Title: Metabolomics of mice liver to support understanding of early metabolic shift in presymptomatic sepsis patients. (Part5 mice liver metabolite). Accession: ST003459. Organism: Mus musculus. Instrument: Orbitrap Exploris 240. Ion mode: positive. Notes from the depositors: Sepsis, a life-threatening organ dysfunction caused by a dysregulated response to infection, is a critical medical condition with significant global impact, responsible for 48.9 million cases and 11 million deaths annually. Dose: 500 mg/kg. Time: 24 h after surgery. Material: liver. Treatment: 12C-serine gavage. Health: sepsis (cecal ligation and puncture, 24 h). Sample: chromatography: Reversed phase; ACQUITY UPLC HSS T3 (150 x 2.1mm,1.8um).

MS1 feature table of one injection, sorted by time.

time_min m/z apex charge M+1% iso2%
6.67 316.223 6.6e5 1 14 -
6.67 853.476 5.6e5 2 103 -
6.67 338.205 3.6e5 - - -
6.67 545.772 2.4e5 2 49 -
6.67 143.107 2.2e5 - - -
6.67 665.358 2.0e5 - - -
6.67 516.339 1.8e5 - - -
6.67 569.321 1.7e5 3 93 -
6.67 225.121 1.7e5 - - -
6.67 203.139 1.6e5 - - -
6.67 160.133 1.4e5 - - -
6.67 142.123 1.2e5 - - -
6.68 477.618 8.6e5 3 81 -
6.68 741.383 5.7e5 3 126 -
6.68 828.959 4.2e5 - - -
6.68 577.280 3.5e5 - - -
6.68 534.312 3.4e5 - - -
6.68 663.570 2.2e5 - - -
6.68 198.160 2.0e5 - - -
6.68 639.401 1.9e5 - - -
6.68 253.116 1.6e5 - - -
6.68 771.903 1.1e5 - - -
6.68 445.757 8.4e4 - - -
6.68 333.300 7.7e4 - - -
6.69 564.803 8.6e5 - - -
6.69 239.137 8.6e5 - - -
6.69 267.168 7.6e5 - - -
6.69 564.552 5.4e5 2 75 -
6.69 146.118 4.9e5 - - -
6.69 86.096 4.7e5 - - -
6.69 202.086 4.3e5 - - -
6.69 219.113 4.0e5 - - -
6.69 469.606 3.7e5 3 70 -
6.69 289.116 3.5e5 - - -
6.69 565.304 2.9e5 - - -
6.69 829.208 2.0e5 - - -
6.69 621.321 1.9e5 - - -
6.69 186.112 1.3e5 - - -
6.70 776.410 8.4e5 3 139 -
6.70 267.134 7.3e5 - - -
6.70 226.081 6.1e5 - - -
6.70 297.127 6.0e5 - - -
6.70 375.130 5.2e5 - - -
6.70 263.139 4.5e5 - - -
6.70 583.312 4.3e5 - - -
6.70 703.906 3.8e5 2 94 -
6.70 397.112 3.6e5 - - -
6.70 360.213 3.4e5 - - -
6.70 207.057 2.8e5 - - -
6.70 804.664 2.6e5 - - -
6.70 804.414 2.2e5 - - -
6.70 647.842 2.1e5 - - -
6.70 223.107 1.8e5 - - -
6.70 811.745 1.7e5 3 148 -
6.70 784.071 1.5e5 3 127 -
6.70 663.369 1.4e5 - - -
6.70 201.123 1.0e5 - - -
6.70 209.054 9.8e4 - - -
6.70 592.316 8.8e4 - - -
6.71 332.218 9.3e5 - - -
6.71 586.314 4.4e5 - - -
6.71 670.851 4.0e5 2 62 -
6.71 781.416 3.3e5 3 72 -
6.71 267.180 3.1e5 - - -
6.71 586.564 2.9e5 - - -
6.71 295.115 2.5e5 - - -
6.71 586.063 2.3e5 - - -
6.71 493.955 2.2e5 - - -
6.71 412.210 1.9e5 - - -
6.71 336.138 1.9e5 - - -
6.71 554.812 1.3e5 2 62 -
6.71 121.101 8.3e4 - - -
6.71 148.039 7.8e4 - - -
6.71 184.133 7.4e4 - - -
6.72 247.165 6.5e5 - - -
6.72 257.150 3.4e5 - - -
6.72 275.160 2.6e5 - - -
6.72 73.065 2.1e5 - - -
6.72 713.384 1.3e5 - - -
6.72 703.051 1.0e5 - - -
6.72 713.135 7.6e4 - - -
6.73 186.149 5.4e5 - - -
6.73 315.105 4.4e5 - - -
6.73 703.610 3.6e5 - - -
6.73 728.871 2.4e5 2 63 -
6.73 730.575 2.0e5 - - -
6.73 407.265 1.6e5 - - -
6.73 524.830 1.6e5 2 70 -
6.73 393.755 1.3e5 - - -
6.73 129.091 1.1e5 - - -
6.73 633.368 1.1e5 - - -
6.74 593.667 4.4e5 3 90 -
6.74 357.215 4.4e5 2 50 -
6.74 713.423 3.0e5 1 36 -
6.74 729.122 2.3e5 - - -
6.74 937.477 2.2e5 3 137 -
6.74 703.357 2.1e5 2 135 -
6.74 730.403 2.0e5 - - -
6.74 755.897 1.9e5 2 79 -
6.74 309.181 1.6e5 - - -
6.74 646.737 1.6e5 - - -
6.74 480.921 1.5e5 - - -
6.74 928.827 1.4e5 - - -
6.74 656.208 1.3e5 - - -
6.74 971.828 1.2e5 - - -
6.74 373.245 1.2e5 - - -
6.74 697.374 1.1e5 - - -
6.74 271.115 1.0e5 - - -
6.74 797.436 8.8e4 - - -
6.75 720.377 6.5e5 2 75 -
6.75 340.260 5.5e5 - - -
6.75 273.121 4.8e5 - - -
6.75 206.154 4.7e5 - - -
6.75 764.916 3.7e5 - - -
6.75 132.102 3.5e5 - - -
6.75 518.291 3.5e5 - - -
6.75 881.460 3.3e5 2 82 -
6.75 525.299 2.9e5 - - -
6.75 180.102 2.6e5 - - -
6.75 123.117 2.6e5 - - -
6.75 658.987 2.6e5 - - -
6.75 498.294 1.9e5 3 96 -
6.75 710.439 1.7e5 - - -
6.75 243.170 1.6e5 - - -
6.75 765.420 1.6e5 - - -
6.75 209.115 1.5e5 - - -
6.75 151.112 9.9e4 - - -
6.77 634.682 4.6e5 3 112 -
6.77 301.152 3.5e5 - - -
6.77 530.711 3.3e5 - - -
6.77 535.688 3.2e5 - - -
6.77 310.150 3.0e5 - - -
6.77 913.110 2.1e5 - - -
6.77 460.275 1.8e5 - - -
6.77 849.138 1.5e5 - - -
6.77 822.440 1.5e5 - - -
6.77 626.359 1.5e5 - - -
6.77 767.434 1.1e5 - - -
6.77 83.060 9.0e4 - - -
6.78 281.150 7.1e5 - - -
6.78 550.002 7.1e5 3 106 -
6.78 275.113 6.5e5 - - -
6.78 606.315 5.3e5 2 65 -
6.78 692.815 4.3e5 2 75 -
6.78 660.885 4.2e5 2 47 -
6.78 233.102 4.0e5 - - -
6.78 362.208 3.7e5 - - -
6.78 660.635 3.3e5 2 92 -
6.78 652.015 2.2e5 3 83 -
6.78 293.123 2.1e5 - - -
6.78 913.278 1.5e5 - - -
6.78 474.256 1.2e5 - - -
6.78 173.081 1.1e5 - - -
6.78 800.426 9.5e4 - - -
6.79 782.954 3.7e5 - - -
6.79 215.125 3.3e5 - - -
6.79 530.330 2.9e5 - - -
6.79 117.091 2.3e5 - - -
6.79 346.324 2.3e5 - - -
6.79 783.290 2.2e5 - - -
6.79 676.359 2.1e5 - - -
6.79 768.428 1.8e5 - - -
6.79 737.864 1.4e5 - - -
6.79 589.824 9.2e4 - - -
6.79 746.398 7.6e4 - - -
6.80 666.867 1.0e6 2 74 -
6.80 193.143 5.7e5 - - -
6.80 682.332 5.3e5 3 109 -
6.80 592.690 3.5e5 3 111 -
6.80 677.858 3.0e5 2 73 -
6.80 640.328 3.0e5 2 79 -
6.80 783.178 2.7e5 - - -
6.80 654.849 2.1e5 2 77 -
6.80 764.410 2.0e5 - - -
6.80 88.021 1.7e5 - - -
6.80 783.066 1.7e5 - - -
6.80 563.802 1.3e5 - - -
6.80 529.279 1.1e5 - - -
6.80 617.675 1.1e5 - - -
6.81 277.158 9.7e5 1 15 -
6.81 330.239 7.4e5 - - -
6.81 401.276 4.4e5 - - -
6.81 521.970 2.3e5 3 87 -
6.81 642.394 2.0e5 - - -
6.81 188.093 1.7e5 - - -
6.81 328.233 1.5e5 - - -
6.81 644.327 1.3e5 - - -
6.81 299.140 1.3e5 - - -
6.81 311.207 1.1e5 - - -
6.82 847.468 6.0e5 2 76 -
6.82 681.705 5.0e5 3 86 -
6.82 839.473 5.0e5 2 90 -
6.82 533.314 4.9e5 - - -
6.82 628.785 4.7e5 2 72 -
6.82 565.315 4.6e5 3 99 -
6.82 318.181 4.6e5 - - -
6.82 880.212 2.8e5 - - -
6.82 792.291 2.7e5 - - -
6.82 533.983 1.8e5 - - -
6.82 792.092 1.7e5 - - -
6.82 567.311 1.7e5 - - -
6.82 803.302 1.7e5 - - -
6.82 350.219 1.1e5 - - -
6.83 608.386 1.0e6 1 32 -
6.83 495.821 7.1e5 2 61 -
6.83 728.333 5.4e5 2 99 -
6.83 556.801 4.8e5 - - -
6.83 249.127 3.7e5 - - -
6.83 792.192 3.4e5 - - -
6.83 428.797 3.2e5 - - -
6.83 711.060 2.7e5 3 109 -
6.83 696.797 2.6e5 - - -
6.83 672.867 2.6e5 - - -
6.83 773.424 2.0e5 - - -
6.83 390.731 1.9e5 - - -
6.83 304.696 1.7e5 - - -
6.83 773.221 1.3e5 - - -
6.83 143.070 1.3e5 - - -
6.83 803.158 1.2e5 - - -
6.83 128.071 9.2e4 - - -
6.84 188.128 7.7e5 - - -
6.84 714.902 6.8e5 2 67 -
6.84 301.152 5.5e5 - - -
6.84 854.978 3.4e5 - - -
6.84 696.595 3.1e5 - - -
6.84 153.091 2.9e5 - - -
6.84 152.107 2.9e5 - - -
6.84 803.446 2.3e5 - - -
6.84 803.588 2.3e5 - - -
6.84 125.096 2.2e5 - - -
6.84 202.144 2.1e5 - - -
6.84 107.085 2.1e5 - - -
6.84 604.344 2.1e5 - - -
6.84 758.917 2.0e5 2 92 -
6.84 211.133 2.0e5 - - -
6.84 135.080 1.9e5 - - -
6.84 142.123 1.7e5 - - -
6.84 498.832 1.7e5 - - -
6.84 696.397 1.1e5 - - -
6.84 791.892 1.1e5 - - -
6.84 652.680 1.1e5 - - -
6.84 937.520 9.3e4 - - -
6.84 271.116 9.2e4 - - -
6.84 865.964 8.4e4 - - -
6.85 631.817 4.4e5 1 25 -
6.85 232.154 2.7e5 - - -
6.85 214.144 2.0e5 - - -
6.85 803.731 2.0e5 - - -
6.85 803.875 2.0e5 - - -
6.85 804.019 1.6e5 - - -
6.85 703.517 1.5e5 - - -
6.85 154.123 1.2e5 - - -
6.85 890.485 1.2e5 - - -
6.85 890.816 9.5e4 - - -
6.87 571.356 1.0e6 - - -
6.87 194.115 6.7e5 - - -
6.87 173.117 4.9e5 - - -
6.87 515.737 3.7e5 - - -
6.87 668.113 3.3e5 - - -
6.87 667.861 2.2e5 2 124 -
6.87 350.207 1.4e5 - - -
6.87 187.133 1.4e5 - - -
6.87 806.930 1.0e5 - - -
6.87 807.181 9.0e4 - - -
6.88 652.412 6.9e5 - - -
6.88 623.318 5.3e5 2 54 -
6.88 109.101 4.1e5 - - -
6.88 326.709 3.4e5 - - -
6.88 521.239 3.3e5 2 52 -
6.88 488.813 3.3e5 - - -
6.88 809.752 2.5e5 - - -
6.88 785.933 2.3e5 - - -
6.88 556.320 2.2e5 - - -
6.88 883.461 1.7e5 - - -
6.88 506.283 1.5e5 - - -
6.88 287.148 1.1e5 - - -
6.89 757.144 7.5e5 2 55 -
6.89 718.722 5.1e5 3 107 -
6.89 708.067 4.0e5 3 104 -
6.89 435.215 3.3e5 2 60 -
6.89 781.095 3.2e5 3 97 -
6.89 873.485 3.1e5 - - -
6.89 761.418 2.9e5 3 81 -
6.89 781.208 2.8e5 - - -
6.89 703.391 2.2e5 - - -
6.89 372.259 1.6e5 - - -
6.89 364.223 1.6e5 - - -
6.89 781.544 1.4e5 - - -
6.89 729.794 1.3e5 - - -
6.89 617.330 1.3e5 - - -
6.89 137.096 1.1e5 - - -
6.90 359.229 9.2e5 - - -
6.90 756.896 5.3e5 2 125 -
6.90 594.807 5.0e5 2 58 -
6.90 443.287 4.9e5 - - -
6.90 140.107 4.1e5 - - -
6.90 95.085 3.8e5 - - -
6.90 241.068 3.4e5 - - -
6.90 381.211 3.0e5 - - -
6.90 741.574 2.5e5 - - -
6.90 741.742 2.3e5 - - -
6.90 697.370 2.2e5 - - -
6.90 780.982 2.1e5 3 128 -
6.90 373.245 1.9e5 - - -
6.90 571.319 1.9e5 - - -
6.90 786.086 1.8e5 - - -
6.90 878.732 1.8e5 - - -
6.90 878.982 1.4e5 - - -
6.90 715.726 8.6e4 - - -
6.91 456.282 7.5e5 - - -
6.91 309.181 4.0e5 - - -
6.91 819.957 1.4e5 - - -
6.91 237.170 1.1e5 - - -
6.92 267.168 9.8e5 - - -
6.92 173.081 4.9e5 - - -
6.92 146.117 4.2e5 - - -
6.92 556.758 4.1e5 - - -
6.92 357.236 4.0e5 - - -
6.92 696.437 4.0e5 - - -
6.92 348.722 3.8e5 - - -
6.92 234.134 3.5e5 - - -
6.92 636.693 2.1e5 3 139 -
6.92 624.349 1.8e5 - - -
6.93 784.753 8.7e5 3 116 -
6.93 318.181 7.1e5 - - -
6.93 463.726 6.4e5 2 39 -
6.93 863.429 3.3e5 - - -
6.93 831.460 2.7e5 3 120 -
6.93 648.342 1.4e5 - - -
6.94 537.293 9.9e5 2 64 -
6.94 733.085 8.1e5 3 126 -
6.94 629.301 6.5e5 - - -
6.94 530.301 5.7e5 - - -
6.94 665.380 5.0e5 3 109 -
6.94 690.046 4.7e5 - - -
6.94 864.098 4.0e5 - - -
6.94 360.213 3.4e5 - - -
6.94 298.163 3.2e5 - - -
6.94 399.260 2.4e5 - - -
6.94 503.228 2.2e5 - - -
6.94 498.804 2.1e5 - - -
6.94 408.251 2.0e5 - - -
6.94 878.474 1.5e5 - - -
6.94 87.044 1.5e5 - - -
6.94 196.170 1.1e5 - - -
6.94 934.815 1.1e5 - - -
6.94 332.218 9.5e4 - - -
6.95 662.856 9.6e5 2 88 -
6.95 808.965 9.4e5 2 93 -
6.95 379.249 6.4e5 2 32 -
6.95 593.682 5.5e5 - - -
6.95 227.175 4.9e5 - - -
6.95 294.179 4.8e5 - - -
6.95 530.829 4.7e5 - - -
6.95 770.928 3.6e5 - - -
6.95 594.350 3.2e5 - - -
6.95 562.195 3.1e5 - - -
6.95 370.736 3.0e5 - - -
6.95 272.197 2.9e5 - - -
6.95 199.180 2.6e5 - - -
6.95 819.429 2.5e5 - - -
6.95 586.322 2.4e5 - - -
6.95 316.223 2.2e5 - - -
6.95 682.857 1.8e5 - - -
6.95 747.414 1.8e5 - - -
6.95 673.847 1.4e5 - - -
6.95 102.128 8.8e4 - - -
6.96 933.286 4.3e5 - - -
6.96 933.348 4.0e5 - - -
6.96 453.344 3.7e5 - - -
6.96 768.952 3.6e5 - - -
6.96 180.102 2.9e5 - - -
6.96 115.075 2.9e5 - - -
6.96 768.703 2.6e5 1 59 -
6.96 933.228 1.9e5 - - -
6.96 936.753 9.2e4 - - -
6.98 933.406 6.1e5 - - -
6.98 301.152 5.6e5 - - -
6.98 933.522 4.6e5 - - -
6.98 536.338 4.0e5 - - -
6.98 933.464 4.0e5 - - -
6.98 933.584 2.9e5 - - -
6.98 771.156 2.7e5 - - -
6.98 933.640 2.6e5 - - -
6.98 933.699 2.4e5 - - -
6.98 639.846 2.1e5 - - -
6.98 798.666 1.8e5 - - -
6.98 281.196 1.3e5 - - -
6.99 401.262 7.0e5 - - -
6.99 435.240 6.0e5 - - -
6.99 632.335 3.2e5 - - -
6.99 842.443 2.6e5 3 131 -
6.99 632.083 2.6e5 - - -
6.99 84.960 2.2e5 - - -
6.99 415.292 2.1e5 - - -
6.99 578.832 2.1e5 - - -
6.99 666.375 2.0e5 - - -
6.99 763.941 1.8e5 - - -
6.99 116.986 1.4e5 - - -
7.00 901.747 1.0e6 - - -
